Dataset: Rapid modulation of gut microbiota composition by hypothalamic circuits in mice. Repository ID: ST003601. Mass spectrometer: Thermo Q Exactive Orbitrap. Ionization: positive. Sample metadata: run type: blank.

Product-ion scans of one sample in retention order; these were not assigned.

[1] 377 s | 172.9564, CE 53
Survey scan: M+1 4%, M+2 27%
{92.0007, 1000}
{115.0753, 595}
{63.9254, 577}
{56.9795, 482}

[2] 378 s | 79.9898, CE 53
{67.5713, 1000}
{62.1541, 993}
{51.5318, 772}

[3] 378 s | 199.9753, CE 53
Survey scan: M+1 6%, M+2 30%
{156.0170, 1000}
{64.0148, 965}
{84.0810, 950}
{92.0038, 854}

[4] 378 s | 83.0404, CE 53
{71.9440, 1000}
{78.1083, 925}
{59.9495, 887}
{57.9116, 814}
{57.8883, 812}

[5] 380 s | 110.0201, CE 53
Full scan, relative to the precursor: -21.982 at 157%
{92.0024, 1000}
{68.9310, 808}
{69.0451, 802}

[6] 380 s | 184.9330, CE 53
{59.2353, 1000}
{70.4197, 875}
{180.0451, 827}
{70.1751, 798}
{61.9071, 771}
{71.7450, 721}
{115.5511, 712}
{61.0785, 680}
{59.1265, 671}
{62.3596, 667}
{51.1495, 645}
{66.7346, 638}
{59.2322, 607}

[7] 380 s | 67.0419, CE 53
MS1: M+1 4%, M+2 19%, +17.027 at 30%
{67.0418, 1000}
{54.0351, 770}
{57.0971, 730}

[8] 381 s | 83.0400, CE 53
{53.6286, 1000}
{74.0967, 944}
{69.4886, 826}

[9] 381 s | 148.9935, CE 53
{92.0007, 1000}
{71.9704, 781}
{106.0495, 749}
{102.8559, 729}

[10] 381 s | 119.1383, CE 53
{119.1384, 1000}
{77.0914, 732}
{65.4467, 131}
{52.2748, 126}
{88.4114, 121}
{64.7907, 112}
{54.5166, 102}
{62.9673, 101}
{54.1336, 96}
{51.3216, 92}

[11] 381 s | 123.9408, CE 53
{92.0049, 1000}
{107.0854, 657}
{83.0607, 441}
{89.9211, 408}
{85.0668, 398}
{53.0065, 364}

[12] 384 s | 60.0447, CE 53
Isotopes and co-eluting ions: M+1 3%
{60.0448, 1000}
{51.3419, 18}
{51.6218, 17}
{55.4818, 17}

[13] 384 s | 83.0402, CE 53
{74.5201, 1000}
{69.7930, 979}
{77.7436, 861}
{52.5757, 824}
{60.8499, 821}

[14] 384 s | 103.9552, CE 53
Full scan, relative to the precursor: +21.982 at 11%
{60.0812, 1000}
{58.0654, 350}
{81.8749, 330}
{82.0053, 312}

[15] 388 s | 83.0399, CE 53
{74.0965, 1000}
{61.0286, 311}
{57.0701, 275}
{56.0498, 253}

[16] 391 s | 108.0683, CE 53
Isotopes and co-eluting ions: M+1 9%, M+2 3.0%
{70.1620, 1000}
{86.7809, 957}
{82.1221, 862}
{69.4898, 824}
{63.2133, 769}
{64.2442, 712}

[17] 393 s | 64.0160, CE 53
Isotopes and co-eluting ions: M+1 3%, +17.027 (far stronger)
{64.0184, 1000}
{60.2002, 556}

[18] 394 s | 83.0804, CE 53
{54.3319, 1000}
{55.1703, 980}
{58.2417, 977}
{69.0973, 895}

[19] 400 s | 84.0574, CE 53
{53.0026, 1000}
{56.0499, 723}

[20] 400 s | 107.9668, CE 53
{92.0025, 1000}
{67.0419, 617}
{77.9769, 544}

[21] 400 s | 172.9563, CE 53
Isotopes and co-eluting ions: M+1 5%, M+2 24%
{72.0809, 1000}
{120.1234, 416}
{64.0867, 367}

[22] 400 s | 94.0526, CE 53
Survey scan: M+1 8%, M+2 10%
{94.0526, 1000}
{52.0185, 747}
{78.0565, 560}
{87.9120, 539}

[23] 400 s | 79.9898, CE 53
{53.0027, 1000}
{74.7068, 988}
{61.9538, 902}
{69.8954, 853}

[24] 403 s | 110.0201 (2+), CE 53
{69.0449, 1000}
{92.0035, 525}
{81.7112, 376}
{68.8476, 345}
{175.8949, 332}
{71.6700, 314}
{97.0985, 312}
{62.8822, 312}
{133.6269, 307}
{98.1457, 303}
{74.3202, 290}
{52.8226, 258}

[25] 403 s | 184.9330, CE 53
{80.9934, 1000}
{86.6954, 956}
{85.2964, 851}

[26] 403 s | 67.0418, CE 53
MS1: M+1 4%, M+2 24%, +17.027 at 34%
{52.7194, 1000}
{54.8602, 887}

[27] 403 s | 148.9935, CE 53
{112.9696, 1000}
{110.7312, 950}
{80.7044, 920}
{56.6831, 841}
{53.0553, 821}

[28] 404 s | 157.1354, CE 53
{58.0655, 1000}
{59.0689, 483}
{59.0626, 65}
{84.0526, 44}
{83.0493, 33}
{55.0547, 22}

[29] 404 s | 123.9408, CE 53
{83.0604, 1000}
{94.0655, 764}
{107.0856, 582}
{103.0670, 484}
{69.0635, 483}

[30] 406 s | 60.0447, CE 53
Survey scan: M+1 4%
{60.0448, 1000}
{51.6184, 13}
{57.8560, 11}

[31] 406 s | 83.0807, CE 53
{56.4966, 1000}
{61.7040, 968}

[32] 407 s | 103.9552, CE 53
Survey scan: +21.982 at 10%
{60.0811, 1000}
{58.0655, 587}
{92.0047, 439}
{91.9996, 294}
{70.0302, 269}
{67.9885, 253}

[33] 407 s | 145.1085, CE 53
{62.9294, 1000}
{121.9664, 630}
{103.9557, 62}

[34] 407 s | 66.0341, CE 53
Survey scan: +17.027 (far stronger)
{66.0342, 1000}
{63.6249, 41}
{52.6625, 40}

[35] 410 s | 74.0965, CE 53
{74.0966, 1000}
{57.0704, 76}

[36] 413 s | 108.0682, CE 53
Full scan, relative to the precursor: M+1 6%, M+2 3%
{51.0705, 1000}
{92.6542, 984}
{58.4199, 951}
{66.0338, 944}
{100.1413, 928}
{51.2283, 805}

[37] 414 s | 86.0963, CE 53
{86.0965, 1000}
{58.0655, 907}

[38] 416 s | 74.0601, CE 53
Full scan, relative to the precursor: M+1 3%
{74.0602, 1000}
{57.0703, 7}

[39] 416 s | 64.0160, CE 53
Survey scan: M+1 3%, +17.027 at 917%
{64.0184, 1000}
{53.7408, 456}

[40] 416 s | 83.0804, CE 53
{73.0669, 1000}
{71.7342, 938}
{58.6557, 856}
{59.9792, 843}

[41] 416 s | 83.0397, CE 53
{65.4052, 1000}
{50.6871, 783}
{56.0104, 746}

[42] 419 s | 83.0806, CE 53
{71.4380, 1000}
{75.7109, 938}
{81.3019, 895}
{50.1395, 740}

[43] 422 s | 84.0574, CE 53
{53.0026, 1000}
{56.0497, 759}

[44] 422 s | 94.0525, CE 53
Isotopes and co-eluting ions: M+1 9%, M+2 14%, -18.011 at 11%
{52.0187, 1000}
{92.0020, 906}
{94.0530, 708}
{57.0237, 455}

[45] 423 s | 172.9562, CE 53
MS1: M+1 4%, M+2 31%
{148.8206, 1000}
{103.9704, 968}
{84.9240, 840}

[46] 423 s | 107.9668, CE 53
{92.0023, 1000}
{92.2615, 582}
{87.5707, 565}
{85.8822, 505}
{67.3391, 462}

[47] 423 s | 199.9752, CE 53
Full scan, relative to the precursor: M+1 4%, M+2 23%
{137.2426, 1000}
{73.1112, 810}
{148.0329, 806}
{88.1136, 798}
{166.1903, 780}
{53.1687, 745}
{67.1837, 694}
{55.2859, 692}
{59.7672, 661}

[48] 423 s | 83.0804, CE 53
{60.4554, 1000}
{53.2537, 926}
{58.3979, 803}

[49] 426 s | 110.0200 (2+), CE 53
{69.0450, 1000}
{163.7852, 558}
{205.0687, 555}
{63.9890, 533}
{99.9687, 523}
{51.3145, 482}
{69.2786, 467}
{76.9583, 460}
{73.4273, 436}
{59.3512, 431}
{55.9107, 414}

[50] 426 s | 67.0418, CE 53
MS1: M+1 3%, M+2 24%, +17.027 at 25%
{61.4909, 1000}
{56.2928, 985}
{60.3221, 837}
{51.4705, 815}

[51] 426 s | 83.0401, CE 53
{64.8618, 1000}
{67.3984, 777}
{64.2872, 764}
{52.7430, 694}
{56.7031, 663}

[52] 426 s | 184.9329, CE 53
{92.0028, 1000}
{70.5364, 792}
{116.9727, 773}
{91.6058, 720}
{76.8509, 708}
{67.1822, 702}
{85.7396, 688}
{101.5088, 674}

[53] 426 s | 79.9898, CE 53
{56.2553, 1000}

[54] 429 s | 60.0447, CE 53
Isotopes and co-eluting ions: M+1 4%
{60.0447, 1000}
{60.0811, 540}

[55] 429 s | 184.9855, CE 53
{144.1286, 1000}
{143.1262, 631}
{161.2663, 542}
{115.8226, 489}
{75.9374, 447}

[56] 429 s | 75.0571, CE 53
{75.0635, 1000}
{75.0999, 121}
{73.9040, 6}

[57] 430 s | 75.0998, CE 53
{75.0999, 1000}
{58.0290, 90}

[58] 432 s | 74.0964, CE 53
{74.0602, 1000}
{74.0965, 171}

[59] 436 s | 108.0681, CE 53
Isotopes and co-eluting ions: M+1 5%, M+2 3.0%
{50.9081, 1000}
{88.4779, 903}
{62.3416, 883}
{56.5730, 852}

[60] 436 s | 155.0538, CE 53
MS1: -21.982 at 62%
{92.0030, 1000}
{114.0917, 732}
{155.0540, 657}
{72.0176, 525}
{130.0380, 489}
{67.0193, 486}
